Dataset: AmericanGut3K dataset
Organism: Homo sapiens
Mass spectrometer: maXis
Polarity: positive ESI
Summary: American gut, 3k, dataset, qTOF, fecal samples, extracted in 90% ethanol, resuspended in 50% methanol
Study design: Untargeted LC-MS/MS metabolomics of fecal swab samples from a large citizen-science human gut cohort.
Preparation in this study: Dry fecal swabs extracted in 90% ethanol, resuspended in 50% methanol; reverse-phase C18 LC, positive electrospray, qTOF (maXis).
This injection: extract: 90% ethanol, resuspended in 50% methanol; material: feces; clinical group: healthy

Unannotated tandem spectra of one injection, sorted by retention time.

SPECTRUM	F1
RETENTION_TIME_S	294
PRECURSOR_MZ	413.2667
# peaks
86.0981 / 2.18, 95.0505 / 2.97, 125.0160 / 3.06, 161.0951 / 3.41, 161.1309 / 2.27, 163.0774 / 2.97, 175.1485 / 6.20, 184.1203 / 2.18,
215.1495 / 2.62, 255.2098 / 3.06, 271.2260 / 7.51, 273.2188 / 4.71, 296.1789 / 2.80, 341.8015 / 2.53, 379.2135 / 2.27, 393.9710 / 2.27,
401.9522 / 2.45, 410.7644 / 2.45, 411.1994 / 3.06, 411.2706 / 4.37, 411.3272 / 4.37, 413.2660 / 100.00
//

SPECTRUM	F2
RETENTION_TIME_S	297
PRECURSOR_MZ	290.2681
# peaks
122.0833 / 3.77, 135.1260 / 6.21, 169.1650 / 6.59, 171.1477 / 4.52, 215.1487 / 4.52, 232.0974 / 4.90, 242.1897 / 4.90, 242.2449 / 56.49,
245.1148 / 3.20, 263.2376 / 6.59, 272.2523 / 3.58, 290.2667 / 100.00
//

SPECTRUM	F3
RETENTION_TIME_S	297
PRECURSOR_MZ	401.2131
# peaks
83.0834 / 4.83, 109.1023 / 8.18, 121.0997 / 6.32, 136.0389 / 4.83, 144.1051 / 5.20, 145.1019 / 5.39, 161.1307 / 5.39, 172.1144 / 6.88,
184.9673 / 4.46, 186.1366 / 4.46, 213.1626 / 6.13, 219.1385 / 5.76, 263.1761 / 5.39, 264.2220 / 6.88, 275.1086 / 11.52, 279.2079 / 4.83,
322.2637 / 4.65, 327.2378 / 8.00, 343.0916 / 4.65, 383.2868 / 5.95, 399.2419 / 9.48, 401.2169 / 100.00
//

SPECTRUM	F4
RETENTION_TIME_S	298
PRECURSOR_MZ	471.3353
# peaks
171.1379 / 100.00, 172.1412 / 10.71, 453.3047 / 18.02, 471.3345 / 5.07
//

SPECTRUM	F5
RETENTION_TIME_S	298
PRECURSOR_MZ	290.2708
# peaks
83.0831 / 2.95, 86.0593 / 3.44, 104.0683 / 4.91, 118.0843 / 2.95, 123.1131 / 2.95, 129.9963 / 4.09, 133.0663 / 3.60, 159.1213 / 3.93,
182.0487 / 5.73, 186.0405 / 5.73, 187.1483 / 4.91, 188.0394 / 4.09, 196.0876 / 5.89, 204.0754 / 5.73, 231.1734 / 3.60, 242.2477 / 47.46,
243.2493 / 9.99, 272.2645 / 4.25, 273.2185 / 3.44, 278.8504 / 4.91, 287.3181 / 3.93, 290.2698 / 100.00
//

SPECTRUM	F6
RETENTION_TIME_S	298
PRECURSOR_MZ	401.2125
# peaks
80.9492 / 8.41, 119.0844 / 7.50, 132.0889 / 7.73, 145.1009 / 11.59, 157.0909 / 5.68, 191.1811 / 6.59, 197.1026 / 5.45, 207.1751 / 5.45,
215.1124 / 9.77, 221.1586 / 7.04, 221.1982 / 7.73, 271.1998 / 6.37, 275.1059 / 6.82, 328.0169 / 5.68, 336.9814 / 6.37, 343.1337 / 5.45,
356.9860 / 5.91, 378.0050 / 5.68, 399.2437 / 8.18, 399.2722 / 7.50, 399.3301 / 8.41, 401.2173 / 100.00
//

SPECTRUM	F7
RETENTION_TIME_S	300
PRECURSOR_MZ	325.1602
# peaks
105.0683 / 1.65, 123.1157 / 6.24, 135.1170 / 2.69, 137.0910 / 1.82, 139.1133 / 2.26, 162.0908 / 2.08, 243.1629 / 1.99, 249.2225 / 2.60,
252.0017 / 1.73, 263.1578 / 4.25, 264.1663 / 1.99, 265.1342 / 6.42, 265.1666 / 1.99, 266.1455 / 2.17, 295.1115 / 1.99, 303.7593 / 2.78,
307.2392 / 2.95, 313.1268 / 2.69, 323.1438 / 3.03, 323.1839 / 20.98, 323.2490 / 4.94, 325.1619 / 100.00
//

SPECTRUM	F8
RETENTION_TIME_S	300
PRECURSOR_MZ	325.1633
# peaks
81.0722 / 6.29, 83.0095 / 1.43, 83.0435 / 3.03, 95.0865 / 1.43, 123.1154 / 16.82, 124.1208 / 1.66, 135.0845 / 2.63, 144.0907 / 1.43,
163.1423 / 2.06, 171.1118 / 1.49, 175.1571 / 1.60, 177.1307 / 1.43, 183.1355 / 2.35, 205.1218 / 1.66, 249.0910 / 1.60, 260.1372 / 1.95,
263.1602 / 5.72, 264.1778 / 1.66, 265.1444 / 12.76, 266.1493 / 2.80, 323.1831 / 31.86, 325.1646 / 100.00
//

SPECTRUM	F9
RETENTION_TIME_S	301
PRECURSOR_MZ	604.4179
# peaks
89.0590 / 6.28, 133.0848 / 6.29, 171.1383 / 100.00, 172.1412 / 10.89, 177.1134 / 4.17, 585.3854 / 17.19, 586.3878 / 5.32, 602.4108 / 47.29,
604.4175 / 5.81
//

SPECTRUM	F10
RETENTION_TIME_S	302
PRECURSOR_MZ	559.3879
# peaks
89.0607 / 4.12, 171.1381 / 100.00, 172.1420 / 9.76, 541.3558 / 15.56, 559.3879 / 12.83
//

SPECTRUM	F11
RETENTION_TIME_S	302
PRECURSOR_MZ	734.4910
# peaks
89.0596 / 7.05, 171.1387 / 100.00, 172.1417 / 6.24, 343.1284 / 4.39, 343.2259 / 5.38, 717.4568 / 12.55, 718.4612 / 4.34, 734.4947 / 71.19
//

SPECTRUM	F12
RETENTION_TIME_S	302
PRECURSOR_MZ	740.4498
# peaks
85.0643 / 1.85, 159.1158 / 1.91, 171.1357 / 7.79, 231.0361 / 2.39, 345.2695 / 2.19, 355.2589 / 2.12, 357.2090 / 2.53, 394.1714 / 2.32,
433.2114 / 1.91, 445.1956 / 3.01, 549.1677 / 1.85, 575.1088 / 2.67, 595.3337 / 4.24, 627.3284 / 2.26, 639.2355 / 1.98, 647.8504 / 2.26,
671.1893 / 2.05, 679.3624 / 2.67, 687.4454 / 2.67, 737.6199 / 2.05, 738.8029 / 3.83, 740.4519 / 100.00
//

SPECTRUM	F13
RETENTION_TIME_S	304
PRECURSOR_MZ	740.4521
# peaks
119.0850 / 1.92, 120.0830 / 1.81, 123.1189 / 1.81, 127.0751 / 1.71, 145.0975 / 1.71, 171.1411 / 3.89, 191.1779 / 1.87, 266.2592 / 1.76,
283.1446 / 1.76, 351.1942 / 2.03, 413.2644 / 3.36, 427.1026 / 1.76, 580.9576 / 2.24, 596.3329 / 2.51, 670.3773 / 2.29, 693.2656 / 1.81,
715.7606 / 1.97, 731.9118 / 1.87, 736.5057 / 2.13, 738.3382 / 1.87, 738.4232 / 2.19, 740.4509 / 100.00
//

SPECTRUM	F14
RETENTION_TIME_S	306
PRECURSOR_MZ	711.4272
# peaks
413.2675 / 100.00, 414.2696 / 31.74, 415.2838 / 6.90, 709.3977 / 20.86
//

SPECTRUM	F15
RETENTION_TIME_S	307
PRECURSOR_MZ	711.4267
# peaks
319.3135 / 4.07, 321.1610 / 4.16, 323.1781 / 4.24, 373.2679 / 4.65, 411.2469 / 14.38, 412.2613 / 4.16, 413.2234 / 12.13, 413.2679 / 100.00,
414.2687 / 36.82, 533.3615 / 4.49, 616.3733 / 4.32, 708.4177 / 7.23, 709.3962 / 25.44
//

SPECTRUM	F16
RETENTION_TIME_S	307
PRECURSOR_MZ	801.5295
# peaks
309.2587 / 4.00, 373.2724 / 5.90, 391.2860 / 6.92, 411.2519 / 100.00, 412.2553 / 25.68, 413.2655 / 60.35, 414.2686 / 10.46, 801.5289 / 4.27
//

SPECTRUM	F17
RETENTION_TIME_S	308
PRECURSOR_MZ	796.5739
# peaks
325.2533 / 9.23, 353.2459 / 4.55, 355.2632 / 4.44, 371.2584 / 28.59, 372.2625 / 6.19, 373.2719 / 5.00, 389.2696 / 18.75, 390.2714 / 5.62,
391.2838 / 11.18, 406.2950 / 27.17, 407.2995 / 7.78, 408.3077 / 5.19, 411.2506 / 100.00, 412.2561 / 18.35, 413.2646 / 14.93
//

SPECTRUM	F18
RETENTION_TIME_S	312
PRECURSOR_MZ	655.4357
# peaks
98.9855 / 18.04, 145.1036 / 7.57, 147.1186 / 9.68, 165.1288 / 10.57, 243.1381 / 6.69, 245.1485 / 5.46, 252.2276 / 8.80, 267.1729 / 7.22,
307.2401 / 6.07, 325.2523 / 67.87, 326.2564 / 13.11, 335.2318 / 6.69, 353.2462 / 20.15, 354.2509 / 7.75, 371.2578 / 100.00, 372.2641 / 29.66,
389.2677 / 62.84, 390.2721 / 16.91, 411.2544 / 8.01, 461.1980 / 6.16, 653.2802 / 9.33, 655.4329 / 19.27
//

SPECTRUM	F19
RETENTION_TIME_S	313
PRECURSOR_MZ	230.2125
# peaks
86.0596 / 2.06, 173.0116 / 2.38, 184.2019 / 4.68, 187.1118 / 2.54, 202.2170 / 47.85, 203.2168 / 2.62, 212.1992 / 22.81, 222.0043 / 2.30,
230.2107 / 100.00
//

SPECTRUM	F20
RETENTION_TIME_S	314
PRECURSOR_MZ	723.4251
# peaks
337.2354 / 7.47, 411.2488 / 100.00, 412.2544 / 30.83, 413.2617 / 10.64, 437.1923 / 6.00
//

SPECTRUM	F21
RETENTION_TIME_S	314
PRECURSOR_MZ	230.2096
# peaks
85.1026 / 6.60, 136.0636 / 5.09, 143.0372 / 6.98, 184.2032 / 8.87, 190.1558 / 8.11, 193.0937 / 3.77, 202.1449 / 3.58, 202.2180 / 66.21,
203.2232 / 10.94, 212.2021 / 38.10, 212.2432 / 4.34, 213.1961 / 4.72, 217.0829 / 8.11, 230.2096 / 100.00
//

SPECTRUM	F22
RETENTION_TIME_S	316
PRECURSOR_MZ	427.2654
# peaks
95.0862 / 6.09, 124.0160 / 4.31, 155.0087 / 6.62, 211.2084 / 5.99, 216.0654 / 4.41, 229.2185 / 4.73, 254.2460 / 22.90, 285.2412 / 100.00,
286.2458 / 31.20, 357.1558 / 6.09, 365.2111 / 18.07, 408.2491 / 27.42, 409.2530 / 5.99
//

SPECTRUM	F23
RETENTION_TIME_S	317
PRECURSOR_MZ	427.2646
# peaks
155.0087 / 6.23, 216.0611 / 4.24, 254.2494 / 8.98, 285.2415 / 100.00, 286.2480 / 19.64, 287.2410 / 5.61, 365.2075 / 6.30, 366.2180 / 4.49,
408.2498 / 13.02, 409.2654 / 4.68, 427.2696 / 11.22
//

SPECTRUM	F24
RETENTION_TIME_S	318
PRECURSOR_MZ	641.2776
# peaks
117.0639 / 7.07, 157.1037 / 10.96, 158.1050 / 7.07, 199.1502 / 22.62, 213.1203 / 6.71, 257.1844 / 14.66, 259.1672 / 15.37, 309.2110 / 7.60,
332.2183 / 6.71, 401.2056 / 13.60, 441.2654 / 6.36, 459.2367 / 7.60, 519.2409 / 6.89, 521.2336 / 12.72, 552.3058 / 6.89, 564.7386 / 7.07,
579.2795 / 12.01, 581.2604 / 41.53, 582.2610 / 7.60, 599.3289 / 8.48, 639.2957 / 60.79, 641.2779 / 100.00
//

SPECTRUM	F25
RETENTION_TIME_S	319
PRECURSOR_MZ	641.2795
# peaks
119.0869 / 7.67, 143.0872 / 11.29, 199.1479 / 42.90, 239.1753 / 7.67, 257.1857 / 30.25, 313.2744 / 8.12, 331.1894 / 11.06, 340.2041 / 7.67,
399.2133 / 10.61, 401.1916 / 21.45, 459.2354 / 16.03, 519.2488 / 10.61, 521.2406 / 29.35, 579.2812 / 11.06, 580.0956 / 7.90, 581.2560 / 36.11,
581.3210 / 9.70, 582.2986 / 13.10, 597.2609 / 7.90, 638.3317 / 9.03, 639.3003 / 100.00, 641.2774 / 97.31
//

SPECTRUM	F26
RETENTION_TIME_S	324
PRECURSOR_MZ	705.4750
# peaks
119.0879 / 8.40, 133.0869 / 5.01, 145.1011 / 6.37, 185.1323 / 5.96, 193.1259 / 7.72, 213.1677 / 7.72, 227.1405 / 6.37, 247.1725 / 5.15,
248.1785 / 7.72, 261.1853 / 5.69, 299.2150 / 5.55, 319.2391 / 6.77, 337.2498 / 23.57, 339.2771 / 7.59, 355.2605 / 48.51, 357.1436 / 7.86,
357.2788 / 100.00, 358.2841 / 20.73, 373.2736 / 48.78, 375.2947 / 8.67, 580.2999 / 5.29, 643.3445 / 5.83
//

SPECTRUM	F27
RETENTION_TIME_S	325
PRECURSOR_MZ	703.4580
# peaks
123.0764 / 8.72, 159.1173 / 5.86, 163.1530 / 6.81, 171.1155 / 7.35, 199.1481 / 6.54, 225.1611 / 10.76, 227.1774 / 8.72, 243.1676 / 5.58,
281.1921 / 7.22, 319.2404 / 18.53, 337.2586 / 35.28, 338.2516 / 10.76, 345.2056 / 6.13, 355.2613 / 100.00, 356.2614 / 15.39, 357.1443 / 6.54,
357.2764 / 33.25, 358.2816 / 8.58, 371.1637 / 8.86, 373.2744 / 43.60, 374.2837 / 19.62, 641.3156 / 5.72
//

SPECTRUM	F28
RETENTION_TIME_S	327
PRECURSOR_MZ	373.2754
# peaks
91.0551 / 8.00, 109.1029 / 8.00, 159.1158 / 22.81, 167.1081 / 7.26, 169.1033 / 14.37, 175.1469 / 6.82, 187.1468 / 9.04, 199.1467 / 6.96,
221.1542 / 12.15, 229.1949 / 8.29, 235.1753 / 6.22, 247.1737 / 8.45, 261.1868 / 7.41, 279.2218 / 6.22, 319.2400 / 9.48, 320.2495 / 8.29,
337.2568 / 21.48, 338.2531 / 17.77, 355.2650 / 100.00, 356.2648 / 34.38, 371.1725 / 10.52, 373.2756 / 34.08
//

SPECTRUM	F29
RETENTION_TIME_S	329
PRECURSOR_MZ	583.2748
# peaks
89.0607 / 6.89, 119.0847 / 10.63, 147.1177 / 7.48, 159.1161 / 7.28, 201.1607 / 14.97, 221.1406 / 10.83, 323.2083 / 7.09, 343.1920 / 12.99,
357.2586 / 7.48, 401.2251 / 13.59, 409.1478 / 8.07, 461.2486 / 9.25, 469.1561 / 21.06, 475.9979 / 7.09, 521.2800 / 16.93, 522.2727 / 8.86,
523.2471 / 26.17, 524.2504 / 10.24, 525.2571 / 7.28, 580.2939 / 9.84, 581.2919 / 100.00, 583.2675 / 93.31
//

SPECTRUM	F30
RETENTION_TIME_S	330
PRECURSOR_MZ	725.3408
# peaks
85.0369 / 9.42, 101.0852 / 8.04, 147.0826 / 7.82, 160.8686 / 11.04, 173.1325 / 11.27, 191.1828 / 8.04, 225.1656 / 26.20, 226.1647 / 17.02,
265.1341 / 8.04, 285.1886 / 19.78, 365.2130 / 9.20, 413.2695 / 19.08, 426.2258 / 8.28, 547.2588 / 10.58, 547.3037 / 8.51, 607.2640 / 11.04,
645.3221 / 14.71, 649.4151 / 9.66, 664.3043 / 8.51, 665.3091 / 28.05, 667.2994 / 20.92, 725.3315 / 100.00
//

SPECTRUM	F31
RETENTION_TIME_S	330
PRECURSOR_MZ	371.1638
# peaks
133.0864 / 6.23, 140.9982 / 8.13, 151.1514 / 11.38, 177.1674 / 8.67, 191.1078 / 6.77, 195.1375 / 8.94, 196.0441 / 8.13, 199.1524 / 6.23,
207.0694 / 6.23, 211.1494 / 7.86, 225.1507 / 10.03, 229.1977 / 7.04, 232.0697 / 8.67, 247.9446 / 7.59, 248.1674 / 9.22, 279.2086 / 8.94,
309.1895 / 7.86, 326.2537 / 6.77, 327.1971 / 7.04, 337.2527 / 10.57, 346.2096 / 15.17, 371.1631 / 100.00
//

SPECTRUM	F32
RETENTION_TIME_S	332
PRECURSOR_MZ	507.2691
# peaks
123.1102 / 8.55, 145.0999 / 12.83, 165.0934 / 10.21, 176.9932 / 11.40, 177.1233 / 8.79, 195.0008 / 17.58, 227.2024 / 8.79, 229.0496 / 8.31,
296.1153 / 8.55, 313.2758 / 28.03, 337.2735 / 8.31, 351.0628 / 8.55, 376.0207 / 8.31, 389.1931 / 9.03, 458.1576 / 15.20, 459.1744 / 12.12,
460.1603 / 9.27, 465.1660 / 16.15, 488.3780 / 11.40, 489.3623 / 10.93, 505.2510 / 11.64, 507.2724 / 100.00
//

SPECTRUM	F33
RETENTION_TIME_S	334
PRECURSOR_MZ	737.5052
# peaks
89.0592 / 2.53, 109.1119 / 2.69, 113.0593 / 2.76, 131.0882 / 2.46, 173.0880 / 2.92, 182.1126 / 2.76, 183.1085 / 2.61, 195.1171 / 3.84,
297.1812 / 3.68, 419.2819 / 2.99, 479.3099 / 3.99, 563.8381 / 3.84, 599.2911 / 2.92, 605.2401 / 2.53, 619.2842 / 6.60, 658.3256 / 3.38,
699.3149 / 3.22, 715.8749 / 2.53, 735.3184 / 3.68, 735.4007 / 3.38, 735.4577 / 3.07, 737.5012 / 100.00
//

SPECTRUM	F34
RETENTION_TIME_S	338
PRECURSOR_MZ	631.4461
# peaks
89.0602 / 4.26, 133.0862 / 4.90, 199.1694 / 100.00, 200.1729 / 14.22, 613.4143 / 9.11, 631.4464 / 11.25
//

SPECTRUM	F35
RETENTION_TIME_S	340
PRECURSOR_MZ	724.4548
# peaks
133.0912 / 1.45, 153.0948 / 2.30, 199.1686 / 3.49, 200.1745 / 1.67, 225.1240 / 1.48, 271.2081 / 1.93, 363.1950 / 1.59, 385.1750 / 2.97,
551.3140 / 4.34, 721.4955 / 2.08, 724.4556 / 100.00
//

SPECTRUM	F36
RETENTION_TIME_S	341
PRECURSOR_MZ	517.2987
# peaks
104.1075 / 36.50, 105.1089 / 4.14, 125.0008 / 5.71, 184.0734 / 100.00, 502.3297 / 7.54, 517.2986 / 36.13
//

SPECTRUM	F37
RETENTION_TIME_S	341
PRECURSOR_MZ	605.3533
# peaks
86.0943 / 2.58, 89.0600 / 3.17, 100.0493 / 3.50, 163.0365 / 3.42, 190.0822 / 4.34, 193.0537 / 3.84, 207.0638 / 5.76, 237.0766 / 3.67,
256.2620 / 5.59, 291.2775 / 2.58, 319.1334 / 5.84, 359.0771 / 5.17, 363.1718 / 2.67, 385.0886 / 3.67, 399.1093 / 2.92, 418.9968 / 2.67,
429.1198 / 4.25, 437.6501 / 2.67, 438.7498 / 2.75, 547.3423 / 5.17, 556.8614 / 2.67, 605.3490 / 100.00
//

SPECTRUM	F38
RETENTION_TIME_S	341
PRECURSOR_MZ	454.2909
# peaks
199.1711 / 31.81, 200.1727 / 6.71, 282.2779 / 4.95, 311.2628 / 10.00, 313.2749 / 100.00, 314.2773 / 11.03, 437.3112 / 4.21, 454.2845 / 5.78
//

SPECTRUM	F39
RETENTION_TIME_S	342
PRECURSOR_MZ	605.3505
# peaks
87.0434 / 3.83, 147.0979 / 4.53, 149.0945 / 3.83, 163.0367 / 9.17, 173.0578 / 11.27, 177.1130 / 4.30, 183.1159 / 5.46, 199.1709 / 4.06,
237.0758 / 7.78, 256.2637 / 7.67, 275.1701 / 4.41, 359.0804 / 3.95, 360.8078 / 3.60, 393.1998 / 5.11, 547.3378 / 3.83, 558.2996 / 3.72,
595.3733 / 7.43, 598.0663 / 5.58, 602.3104 / 4.53, 602.4125 / 4.53, 603.4211 / 6.39, 605.3546 / 100.00
//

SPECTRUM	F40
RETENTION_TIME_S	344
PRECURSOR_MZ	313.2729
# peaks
76.0390 / 6.96, 81.0658 / 8.54, 83.8740 / 6.33, 95.0845 / 9.49, 97.0322 / 10.44, 107.0886 / 10.44, 111.1206 / 8.23, 113.0589 / 8.86,
159.1171 / 9.81, 169.1213 / 9.49, 188.9263 / 7.28, 193.1950 / 8.54, 225.1181 / 11.40, 239.2461 / 7.28, 257.2702 / 9.18, 293.1822 / 5.06,
294.2841 / 7.28, 313.2758 / 100.00
//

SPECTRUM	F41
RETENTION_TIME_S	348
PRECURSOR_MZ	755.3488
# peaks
227.1724 / 7.29, 311.2487 / 8.78, 372.2632 / 7.12, 393.2477 / 12.08, 395.2166 / 7.78, 455.2332 / 11.76, 513.2812 / 16.06, 515.2649 / 19.20,
573.3040 / 15.23, 575.2783 / 7.45, 576.2946 / 12.59, 633.3267 / 17.22, 634.3416 / 7.62, 636.3074 / 9.27, 693.3386 / 22.35, 695.3296 / 32.62,
696.3200 / 14.23, 751.3695 / 11.43, 752.3664 / 13.42, 753.3679 / 100.00, 753.5047 / 22.68, 755.3502 / 97.02
//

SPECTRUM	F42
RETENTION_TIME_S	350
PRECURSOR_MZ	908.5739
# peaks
216.0597 / 4.46, 282.2801 / 4.58, 313.2726 / 51.95, 314.2780 / 9.94, 436.2795 / 6.95, 454.2926 / 100.00, 455.2979 / 27.08
//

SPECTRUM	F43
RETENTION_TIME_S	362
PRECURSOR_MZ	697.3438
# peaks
89.0597 / 8.88, 147.1174 / 10.48, 255.2122 / 7.59, 256.2128 / 6.79, 265.1667 / 5.79, 335.2318 / 6.29, 353.1958 / 6.29, 395.2565 / 12.67,
397.2327 / 7.48, 398.2337 / 6.19, 455.2854 / 6.99, 457.2605 / 7.29, 515.2999 / 6.79, 517.2828 / 10.68, 575.3193 / 5.99, 577.2913 / 18.36,
578.3129 / 6.79, 635.3403 / 25.54, 637.3188 / 23.55, 638.3268 / 11.18, 695.3608 / 96.09, 697.3420 / 100.00
//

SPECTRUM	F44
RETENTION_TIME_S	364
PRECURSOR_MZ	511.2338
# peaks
165.0958 / 3.02, 177.1088 / 4.46, 184.0708 / 3.49, 211.1405 / 3.15, 339.2872 / 5.55, 340.3017 / 3.91, 341.3052 / 18.98, 377.1757 / 4.32,
378.1837 / 4.73, 379.1834 / 7.47, 380.1984 / 3.63, 392.1962 / 3.36, 393.2097 / 18.09, 394.2122 / 3.22, 407.2268 / 7.26, 408.2225 / 2.95,
416.1818 / 3.43, 439.2103 / 4.46, 451.2255 / 3.98, 452.2249 / 15.62, 453.2180 / 4.04, 511.2334 / 100.00
//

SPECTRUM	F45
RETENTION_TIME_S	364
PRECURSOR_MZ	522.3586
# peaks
104.1071 / 28.05, 119.0846 / 12.12, 124.9977 / 6.17, 133.1030 / 16.38, 135.1161 / 6.10, 145.1022 / 4.80, 147.1161 / 14.94, 161.1320 / 9.99,
184.0725 / 89.55, 185.0764 / 6.78, 203.1790 / 63.48, 204.1816 / 4.95, 343.2223 / 8.23, 345.2053 / 6.86, 403.2538 / 8.15, 443.2639 / 18.07,
444.2661 / 5.33, 463.2696 / 8.92, 465.2455 / 23.94, 466.2492 / 8.92, 504.3386 / 8.39, 522.3554 / 100.00
//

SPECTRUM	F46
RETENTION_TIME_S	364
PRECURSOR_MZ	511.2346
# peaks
133.0870 / 3.12, 247.0565 / 2.20, 297.1578 / 2.10, 340.2924 / 2.20, 341.3016 / 14.42, 363.1561 / 2.85, 365.1849 / 2.04, 378.1836 / 4.25,
380.1941 / 2.20, 392.1976 / 2.96, 393.2055 / 12.37, 394.2096 / 1.94, 407.2192 / 2.15, 437.1936 / 5.00, 437.3369 / 1.94, 438.2088 / 5.81,
451.2110 / 7.05, 452.2224 / 14.42, 453.2195 / 4.79, 477.3066 / 2.31, 509.2827 / 2.74, 511.2339 / 100.00
//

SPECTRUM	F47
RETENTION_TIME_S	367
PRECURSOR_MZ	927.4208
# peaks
133.0882 / 5.38, 305.2302 / 6.71, 306.2298 / 5.46, 366.2471 / 8.97, 463.2484 / 4.45, 567.2938 / 8.19, 627.3196 / 5.23, 688.3398 / 4.60,
806.4020 / 5.54, 807.3762 / 10.61, 808.3817 / 6.56, 865.4258 / 8.66, 867.4022 / 15.28, 868.3931 / 9.12, 869.4064 / 4.37, 923.0793 / 5.62,
923.4291 / 4.91, 923.5799 / 7.41, 924.5790 / 7.88, 925.4376 / 29.96, 925.5596 / 12.95, 927.4237 / 100.00
//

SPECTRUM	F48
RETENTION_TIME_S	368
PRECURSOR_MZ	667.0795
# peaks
89.0603 / 94.69, 121.0637 / 23.92, 122.0624 / 29.51, 133.0845 / 98.74, 144.0754 / 44.10, 146.0941 / 22.68, 147.0814 / 22.05, 155.1000 / 23.61,
166.0915 / 23.92, 177.1109 / 100.00, 210.1160 / 22.37, 247.2043 / 49.37, 254.1444 / 38.83, 276.1501 / 22.68, 335.2578 / 22.68, 407.1996 / 31.05,
451.2304 / 64.59, 507.2788 / 22.37, 638.3984 / 25.78, 660.0767 / 62.44, 665.4186 / 84.78, 667.0770 / 77.66
//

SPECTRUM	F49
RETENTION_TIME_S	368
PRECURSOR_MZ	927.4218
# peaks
117.0902 / 4.02, 129.0705 / 4.90, 131.0837 / 4.16, 171.1181 / 4.31, 185.1315 / 4.38, 247.2068 / 4.53, 305.2206 / 5.92, 495.3461 / 5.84,
567.2811 / 5.62, 627.3105 / 5.99, 687.3334 / 5.40, 748.3325 / 4.09, 807.3737 / 7.96, 867.3983 / 18.04, 868.4036 / 6.57, 923.4485 / 5.11,
923.5878 / 14.61, 924.0873 / 8.40, 925.2808 / 4.24, 925.4376 / 32.20, 925.5579 / 35.94, 927.4227 / 100.00
//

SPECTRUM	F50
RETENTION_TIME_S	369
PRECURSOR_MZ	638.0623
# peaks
85.1003 / 21.44, 87.0448 / 18.63, 89.0590 / 45.02, 121.0626 / 12.12, 133.0858 / 100.00, 144.0762 / 13.20, 165.0937 / 12.78, 177.1125 / 50.68,
221.1364 / 22.09, 247.2080 / 17.48, 289.1920 / 13.02, 291.2299 / 17.97, 333.2153 / 19.04, 451.2274 / 16.98, 630.7311 / 16.89, 632.0470 / 19.04,
632.7187 / 13.02, 635.3371 / 18.71, 635.4247 / 17.72, 636.0714 / 31.74, 636.4067 / 47.00, 638.0569 / 56.98
//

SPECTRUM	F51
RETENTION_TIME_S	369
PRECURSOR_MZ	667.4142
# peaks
85.1014 / 27.37, 89.0585 / 43.63, 102.0703 / 24.28, 121.0630 / 31.08, 133.0848 / 100.00, 177.1122 / 63.57, 188.1032 / 23.46, 210.1162 / 26.34,
221.1376 / 17.70, 247.2060 / 28.81, 287.1756 / 19.14, 291.2299 / 28.20, 355.2320 / 26.54, 363.1856 / 17.29, 451.2285 / 35.18, 611.3362 / 17.29,
659.7427 / 18.10, 660.0831 / 24.07, 665.3679 / 17.49, 665.4265 / 30.44, 665.7605 / 52.05, 667.4145 / 68.31
//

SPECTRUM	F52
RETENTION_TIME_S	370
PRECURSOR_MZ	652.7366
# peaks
87.0430 / 17.31, 89.0595 / 91.75, 117.0933 / 13.66, 124.0821 / 25.68, 133.0848 / 100.00, 144.0791 / 18.85, 146.0935 / 12.25, 165.0941 / 14.60,
166.0881 / 28.52, 177.1110 / 43.95, 199.1191 / 11.90, 210.1137 / 14.37, 232.1324 / 12.37, 247.2062 / 20.02, 254.1431 / 12.60, 265.1660 / 18.62,
291.2325 / 26.86, 407.2062 / 20.62, 451.2259 / 18.85, 650.7549 / 20.62, 651.0847 / 20.62, 652.7358 / 80.08
//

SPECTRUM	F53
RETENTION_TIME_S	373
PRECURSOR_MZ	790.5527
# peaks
89.0594 / 12.57, 133.0868 / 15.19, 177.1120 / 6.27, 227.2009 / 100.00, 228.2042 / 16.76, 247.2049 / 4.51, 788.5233 / 6.41, 789.0193 / 7.15,
790.5548 / 41.36
//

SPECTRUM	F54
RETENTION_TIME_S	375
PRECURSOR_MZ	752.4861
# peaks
89.0589 / 3.97, 133.0860 / 4.13, 177.1133 / 2.07, 227.2011 / 2.75, 228.2069 / 1.88, 359.2964 / 2.16, 551.3065 / 2.20, 748.5344 / 1.73,
749.4478 / 11.30, 749.9527 / 11.19, 750.4506 / 4.79, 750.9582 / 3.02, 752.4858 / 100.00
//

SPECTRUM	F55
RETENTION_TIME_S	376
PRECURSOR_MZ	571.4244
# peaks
89.0594 / 4.93, 133.0860 / 4.84, 227.2007 / 100.00, 228.2042 / 15.43, 553.3951 / 14.05, 571.4232 / 8.14
//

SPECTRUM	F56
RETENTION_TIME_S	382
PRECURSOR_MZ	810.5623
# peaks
89.0584 / 28.88, 121.0634 / 4.53, 127.1475 / 6.34, 131.0695 / 6.63, 133.0866 / 46.68, 147.0792 / 4.68, 177.1142 / 15.38, 221.1346 / 11.54,
247.2048 / 31.74, 261.2213 / 5.73, 265.1636 / 5.58, 291.2320 / 18.40, 335.2576 / 4.60, 571.3311 / 4.90, 729.4004 / 10.86, 793.5090 / 5.81,
793.5519 / 4.90, 806.4763 / 5.05, 807.4149 / 23.16, 807.5308 / 7.24, 808.4403 / 8.07, 810.5566 / 100.00
//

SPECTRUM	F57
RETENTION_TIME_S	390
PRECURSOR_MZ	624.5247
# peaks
323.2556 / 67.43, 324.2589 / 11.48, 540.0069 / 8.03, 622.0290 / 100.00
//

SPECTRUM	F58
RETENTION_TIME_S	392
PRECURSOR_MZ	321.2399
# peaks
81.0656 / 2.82, 83.0845 / 6.03, 91.0550 / 2.82, 95.0848 / 2.57, 105.0709 / 2.95, 107.0417 / 2.70, 109.0977 / 6.81, 139.1072 / 5.65,
149.1302 / 3.08, 171.1386 / 3.59, 175.1473 / 2.95, 191.1794 / 3.34, 201.1691 / 2.95, 265.2517 / 5.39, 266.2664 / 6.16, 281.2635 / 3.21,
282.8142 / 5.65, 283.2651 / 8.98, 284.2617 / 4.75, 304.1968 / 3.34, 319.2216 / 5.78, 321.2433 / 100.00
//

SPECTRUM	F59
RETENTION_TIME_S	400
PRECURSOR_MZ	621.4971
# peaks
321.2401 / 100.00, 322.2439 / 20.78
//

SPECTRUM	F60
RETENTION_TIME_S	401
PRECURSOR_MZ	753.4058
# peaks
89.0592 / 8.61, 321.2453 / 6.90, 325.2774 / 8.91, 393.2789 / 5.64, 453.2939 / 11.72, 454.3019 / 6.68, 457.3665 / 5.71, 513.3199 / 11.65,
633.3622 / 10.02, 634.3577 / 6.16, 635.3692 / 5.27, 693.3830 / 19.29, 694.3856 / 7.64, 695.3903 / 8.09, 749.4485 / 6.53, 749.4903 / 9.87,
750.4269 / 7.94, 750.4712 / 12.61, 751.4230 / 24.93, 751.4633 / 15.21, 751.5137 / 10.02, 753.4068 / 100.00
//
